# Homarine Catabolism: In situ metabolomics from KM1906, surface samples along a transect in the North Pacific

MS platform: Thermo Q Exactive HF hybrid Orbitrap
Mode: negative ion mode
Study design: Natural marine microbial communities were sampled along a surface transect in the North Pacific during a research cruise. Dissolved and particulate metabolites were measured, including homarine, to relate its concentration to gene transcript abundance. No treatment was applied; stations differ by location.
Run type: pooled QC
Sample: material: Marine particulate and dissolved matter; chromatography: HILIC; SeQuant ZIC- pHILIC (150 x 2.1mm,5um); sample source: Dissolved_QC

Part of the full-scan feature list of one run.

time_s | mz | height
886 | 132.056 | 2.9e5
888 | 61.987 | 1.7e6
888 | 154.947 | 7.8e5
889 | 172.957 | 2.6e6
890 | 232.925 | 4.3e5
891 | 173.957 | 2.9e5
893 | 61.987 | 1.7e6
896 | 116.928 | 8.3e5
897 | 162.959 | 4.7e5
901 | 116.928 | 1.2e6
908 | 210.059 | 4.6e5
909 | 214.080 | 6.2e5
912 | 61.987 | 1.5e6
914 | 106.040 | 7.3e5
915 | 272.884 | 5.4e5
916 | 80.964 | 6.4e5
919 | 214.080 | 6.6e5
924 | 211.912 | 3.0e5
925 | 61.017 | 5.9e5
925 | 212.235 | 2.9e5
929 | 61.987 | 1.6e6
933 | 106.040 | 1.4e6
933 | 107.035 | 4.0e5
933 | 132.056 | 3.3e5
933 | 109.040 | 3.3e5
937 | 214.081 | 5.0e5
941 | 258.921 | 3.7e5
945 | 107.035 | 2.7e5
947 | 298.914 | 2.8e5
949 | 61.001 | 2.9e5
951 | 214.081 | 5.4e5
955 | 61.987 | 1.4e6
956 | 61.017 | 5.5e5
965 | 109.040 | 3.2e5
966 | 106.040 | 1.6e6
966 | 107.035 | 5.8e5
966 | 132.056 | 2.7e5
975 | 61.987 | 1.5e6
976 | 106.040 | 1.2e6
980 | 61.017 | 4.7e5
983 | 209.009 | 6.3e5
990 | 116.928 | 2.4e6
990 | 117.928 | 2.7e5
991 | 83.024 | 3.7e5
992 | 61.017 | 4.8e5
993 | 211.912 | 3.7e5
993 | 61.018 | 3.3e5
993 | 107.035 | 2.7e5
994 | 109.040 | 2.9e5
994 | 195.906 | 3.6e5
997 | 214.081 | 5.5e5
1000 | 194.906 | 2.1e6
1008 | 61.987 | 2.7e6
1010 | 61.987 | 1.6e6
1013 | 106.040 | 2.2e6
1013 | 107.035 | 6.6e5
1013 | 109.040 | 4.6e5
1013 | 132.056 | 4.2e5
1013 | 145.051 | 3.6e5
1013 | 91.029 | 3.0e5
1017 | 132.056 | 2.9e5
1020 | 61.017 | 5.0e5
1020 | 211.912 | 3.3e5
1026 | 61.987 | 1.5e6
1026 | 61.017 | 3.2e5
1031 | 106.040 | 1.3e6
1031 | 109.040 | 4.5e5
1031 | 107.035 | 4.2e5
1031 | 83.024 | 3.7e5
1031 | 61.001 | 3.0e5
1035 | 61.987 | 1.3e6
1040 | 90.970 | 4.2e5
1040 | 188.939 | 3.1e5
1044 | 61.987 | 6.5e6
1044 | 116.928 | 1.2e6
1050 | 116.928 | 1.0e6
1050 | 154.947 | 6.5e5
1050 | 214.080 | 5.4e5
1051 | 61.987 | 1.5e6
1054 | 211.912 | 2.9e5
1055 | 106.040 | 1.6e6
1055 | 61.987 | 1.4e6
1055 | 162.959 | 5.4e5
1055 | 122.967 | 2.9e5
1055 | 91.029 | 2.8e5
1058 | 228.932 | 3.6e5
1059 | 61.987 | 1.4e6
1059 | 214.081 | 5.3e5
1059 | 232.925 | 3.3e5
1060 | 107.035 | 5.6e5
1060 | 109.040 | 5.4e5
1060 | 132.056 | 3.1e5
1061 | 116.928 | 1.0e6
1062 | 61.001 | 3.0e5
1065 | 106.040 | 1.8e6
1065 | 83.024 | 6.1e5
1065 | 118.941 | 4.3e5
1065 | 68.013 | 3.1e5
1065 | 92.024 | 2.8e5
1068 | 61.017 | 3.4e5
1068 | 61.987 | 1.5e6
1072 | 96.959 | 1.1e6
1072 | 378.844 | 2.9e5
1073 | 158.925 | 1.4e6
1073 | 394.847 | 4.9e5
1074 | 238.892 | 2.4e7
1074 | 106.040 | 1.2e6
1074 | 500.774 | 4.6e5
1074 | 522.756 | 3.4e5
1075 | 260.874 | 2.6e6
1075 | 118.941 | 1.9e6
1075 | 316.869 | 6.3e5
1075 | 478.791 | 5.8e5
1075 | 240.896 | 4.4e5
1075 | 271.865 | 4.3e5
1075 | 78.958 | 3.5e5
1075 | 544.737 | 2.7e5
1076 | 61.001 | 3.7e5
1077 | 282.856 | 9.9e5
1078 | 135.944 | 5.4e5
1079 | 106.040 | 1.4e6
1079 | 83.024 | 5.2e5
1079 | 109.040 | 4.5e5
1079 | 107.035 | 4.3e5
1079 | 91.029 | 3.2e5
1079 | 132.056 | 2.9e5
1079 | 145.051 | 2.7e5
1079 | 148.051 | 2.7e5
1084 | 61.987 | 1.5e6
1087 | 83.024 | 8.4e5
1087 | 68.013 | 3.8e5
1088 | 106.040 | 2.0e6
1088 | 109.040 | 6.3e5
1088 | 107.035 | 5.9e5
1088 | 61.017 | 5.7e5
1088 | 91.029 | 3.9e5
1088 | 145.051 | 3.2e5
1088 | 132.056 | 3.0e5
1096 | 116.928 | 8.5e5
1096 | 145.051 | 3.0e5
1096 | 91.021 | 3.3e5
1097 | 214.081 | 5.3e5
1101 | 106.040 | 2.9e6
1101 | 107.035 | 8.8e5
1101 | 132.056 | 5.9e5
1101 | 91.029 | 4.4e5
1101 | 145.051 | 4.1e5
1101 | 148.051 | 3.3e5
1101 | 120.056 | 3.2e5
1101 | 105.045 | 2.9e5
1102 | 131.035 | 3.3e5
1103 | 318.859 | 4.7e5
1104 | 61.987 | 1.5e6
1104 | 122.035 | 2.8e5
1105 | 109.040 | 7.2e5
1105 | 83.024 | 5.6e5
1105 | 68.013 | 3.2e5
1105 | 136.051 | 3.0e5
1105 | 65.013 | 2.7e5
1108 | 91.021 | 2.9e5
1109 | 61.987 | 1.5e6
1115 | 61.987 | 1.6e6
1118 | 61.017 | 3.4e5
1122 | 61.987 | 1.5e6
1128 | 61.987 | 1.4e6
1135 | 83.024 | 5.3e5
1143 | 80.964 | 9.0e5
1143 | 90.970 | 4.8e5
1145 | 61.001 | 3.3e5
1149 | 214.081 | 5.4e5
1153 | 106.040 | 2.1e6
1153 | 83.024 | 7.9e5
1153 | 109.040 | 7.1e5
1153 | 107.035 | 6.7e5
1153 | 68.013 | 4.3e5
1153 | 91.029 | 4.3e5
1153 | 145.051 | 3.0e5
1153 | 136.051 | 2.7e5
1155 | 61.987 | 1.5e6
1155 | 61.017 | 7.2e5
1155 | 212.235 | 2.9e5
1156 | 211.912 | 4.3e5
1157 | 61.017 | 4.2e5
1159 | 83.024 | 5.5e5
1159 | 115.075 | 3.2e5
1164 | 211.912 | 3.4e5
1173 | 106.040 | 2.1e6
1173 | 91.029 | 4.3e5
1173 | 136.051 | 3.4e5
1174 | 100.985 | 5.1e5
1176 | 61.987 | 1.6e6
1176 | 116.928 | 8.9e5
1182 | 61.987 | 1.6e6
1183 | 83.024 | 7.3e5
1185 | 214.081 | 4.9e5
1187 | 61.987 | 1.5e6
1189 | 116.928 | 7.3e5
1191 | 61.001 | 3.5e5
1194 | 61.017 | 5.0e5
1199 | 132.056 | 4.4e5
1199 | 148.051 | 3.2e5
1200 | 106.040 | 3.3e6
1200 | 83.024 | 1.2e6
1200 | 107.035 | 1.2e6
1200 | 109.040 | 1.1e6
1200 | 80.964 | 7.4e5
1200 | 145.051 | 6.2e5
1200 | 91.029 | 6.2e5
1200 | 68.013 | 5.4e5
1200 | 65.013 | 5.1e5
1200 | 136.051 | 4.8e5
1200 | 92.024 | 4.5e5
1200 | 82.029 | 4.4e5
1200 | 122.035 | 3.6e5
1200 | 66.009 | 3.3e5
1200 | 134.035 | 3.0e5
1200 | 163.062 | 2.9e5
1200 | 95.024 | 2.9e5
1200 | 121.051 | 2.8e5
1200 | 65.997 | 2.7e5
1202 | 61.987 | 1.5e6
1205 | 116.928 | 7.8e5
1208 | 61.001 | 3.5e5
1209 | 214.080 | 5.7e5
1210 | 116.928 | 6.4e5
1210 | 61.017 | 6.1e5
1211 | 61.987 | 1.5e6
1213 | 214.080 | 4.7e5
1215 | 106.040 | 1.9e6
1215 | 145.051 | 2.8e5
1217 | 122.967 | 3.1e5
1221 | 61.987 | 1.5e6
1221 | 76.969 | 5.5e5
1224 | 211.912 | 2.7e5
1228 | 214.081 | 4.6e5
1232 | 106.040 | 1.9e6
1232 | 61.017 | 4.4e5
1232 | 145.051 | 3.0e5
1233 | 90.970 | 5.0e5
1236 | 83.024 | 5.3e5
1237 | 61.987 | 1.4e6
1239 | 94.992 | 5.5e5
1243 | 100.985 | 5.7e5
1244 | 61.987 | 1.5e6
1244 | 83.024 | 5.8e5
1248 | 96.976 | 2.9e5
1250 | 61.987 | 1.6e6
1250 | 116.928 | 8.2e5
1254 | 106.040 | 1.7e6
1255 | 61.987 | 1.3e6
1255 | 132.056 | 3.5e5
1262 | 61.987 | 1.4e6
1262 | 100.985 | 5.2e5
1263 | 106.040 | 2.6e6
1263 | 107.035 | 9.1e5
1263 | 109.040 | 8.9e5
1263 | 83.024 | 8.5e5
1263 | 132.056 | 5.1e5
1263 | 91.029 | 4.5e5
1263 | 65.013 | 4.0e5
1263 | 145.051 | 3.9e5
1263 | 68.013 | 3.8e5
1263 | 148.051 | 3.7e5
1263 | 92.024 | 3.5e5
1263 | 122.035 | 3.5e5
1263 | 136.051 | 3.4e5
1263 | 163.062 | 3.0e5
1263 | 134.035 | 2.9e5
1264 | 80.964 | 5.5e5
1265 | 61.987 | 1.3e6
1267 | 94.992 | 6.3e5
1270 | 211.913 | 3.0e5
1272 | 61.017 | 6.1e5
1272 | 211.911 | 2.9e5
1276 | 61.001 | 3.1e5
1276 | 61.987 | 1.2e6
1276 | 68.013 | 2.9e5
1286 | 214.081 | 3.9e5
1294 | 61.987 | 1.3e6
1296 | 92.024 | 2.7e5
1297 | 107.035 | 7.5e5
1297 | 61.017 | 3.9e5
1297 | 68.013 | 3.9e5
1300 | 83.024 | 7.8e5
1303 | 61.987 | 1.2e6
1305 | 106.040 | 2.4e6
1309 | 132.056 | 4.5e5
1310 | 94.992 | 6.8e5
1310 | 145.051 | 2.9e5
1310 | 148.051 | 2.8e5
1313 | 80.964 | 5.0e5
